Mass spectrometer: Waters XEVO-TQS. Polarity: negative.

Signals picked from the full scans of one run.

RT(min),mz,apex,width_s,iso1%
2.74,205.813,3.2e6,21,-
2.74,203.636,3.1e6,24,-
2.74,203.444,3.1e6,21,-
2.74,214.455,3.1e6,46,-
2.74,221.561,3.0e6,21,-
2.74,221.945,3.0e6,24,-
2.74,132.511,2.9e6,32,-
2.74,212.406,2.8e6,37,-
2.74,221.689,2.8e6,26,-
2.74,205.556,2.8e6,24,-
2.74,206.133,2.8e6,26,-
2.74,204.148,2.7e6,32,-
2.74,221.625,2.7e6,24,-
2.74,205.685,2.6e6,29,-
2.74,225.786,2.5e6,32,-
2.74,222.073,2.5e6,18,-
2.74,213.174,2.4e6,40,-
2.74,213.046,2.4e6,29,-
2.74,225.466,2.4e6,29,-
2.74,204.212,2.2e6,16,-
2.74,222.009,2.1e6,16,-
2.74,205.364,1.9e6,26,-
2.74,236.668,1.9e6,47,-
2.74,221.753,1.9e6,37,-
2.74,225.850,1.8e6,37,-
2.74,231.867,1.8e6,40,-
2.74,232.315,1.7e6,26,-
2.74,202.036,1.7e6,40,-
2.74,127.774,1.5e6,18,-
2.74,221.817,1.3e6,56,-
2.74,214.263,1.3e6,43,-
2.74,218.808,1.3e6,21,-
2.74,127.838,1.2e6,32,-
2.74,123.293,1.1e6,13,-
2.74,127.454,1.0e6,24,-
2.79,126.045,4.2e6,37,-
2.79,223.481,4.0e6,16,-
2.79,215.159,3.7e6,16,-
2.79,200.755,3.4e6,34,-
2.79,205.620,3.3e6,29,-
2.79,212.662,3.2e6,34,-
2.79,132.575,3.2e6,29,-
2.79,204.020,3.1e6,21,-
2.79,212.342,3.0e6,26,-
2.79,212.598,3.0e6,37,-
2.79,225.530,2.7e6,32,-
2.79,213.110,2.4e6,34,-
2.79,226.042,2.4e6,18,-
2.79,225.722,2.3e6,49,-
2.79,221.881,2.2e6,37,-
2.79,203.060,2.1e6,32,-
2.79,225.914,2.0e6,26,-
2.79,221.369,1.9e6,16,-
2.79,223.289,1.9e6,34,-
2.79,202.740,1.9e6,42,-
2.79,136.737,1.8e6,37,-
2.79,202.804,1.8e6,59,-
2.79,314.638,1.8e6,29,-
2.79,212.278,1.7e6,34,-
2.79,213.238,1.7e6,21,-
2.79,225.402,1.7e6,26,-
2.79,125.341,1.5e6,29,-
2.79,127.902,1.5e6,34,-
2.79,237.245,1.5e6,56,-
2.79,157.031,1.4e6,16,-
2.79,234.364,1.4e6,26,-
2.83,132.447,2.7e6,21,-
2.83,217.656,2.2e6,42,-
2.83,214.327,2.1e6,26,-
2.83,236.476,1.6e6,24,-
2.83,312.846,1.3e6,32,-
2.87,116.570,4.2e6,21,-
2.87,134.432,2.7e6,18,-
2.87,298.635,1.9e6,34,-
2.87,156.775,1.6e6,37,-
2.87,288.265,1.5e6,11,-
2.87,314.702,1.5e6,26,-
2.87,136.609,1.3e6,21,-
2.92,134.880,3.9e6,24,-
2.92,218.232,2.7e6,21,-
2.92,298.891,2.7e6,21,-
2.92,217.784,2.3e6,24,-
2.92,201.331,2.3e6,40,-
2.92,146.724,2.3e6,21,-
2.92,146.980,2.2e6,32,-
2.92,125.405,2.1e6,45,-
2.92,298.379,2.0e6,13,-
2.92,136.929,2.0e6,24,-
2.92,287.945,1.8e6,13,-
2.92,133.216,1.8e6,24,-
2.92,314.574,1.6e6,32,-
2.92,126.238,1.5e6,45,-
2.92,232.123,1.5e6,42,-
2.92,203.124,1.1e6,34,-
2.92,248.895,1.0e6,24,-
2.96,234.684,4.2e6,29,-
2.96,134.688,4.1e6,21,-
2.96,132.768,4.0e6,32,-
2.96,224.057,3.9e6,29,-
2.96,134.560,3.9e6,26,-
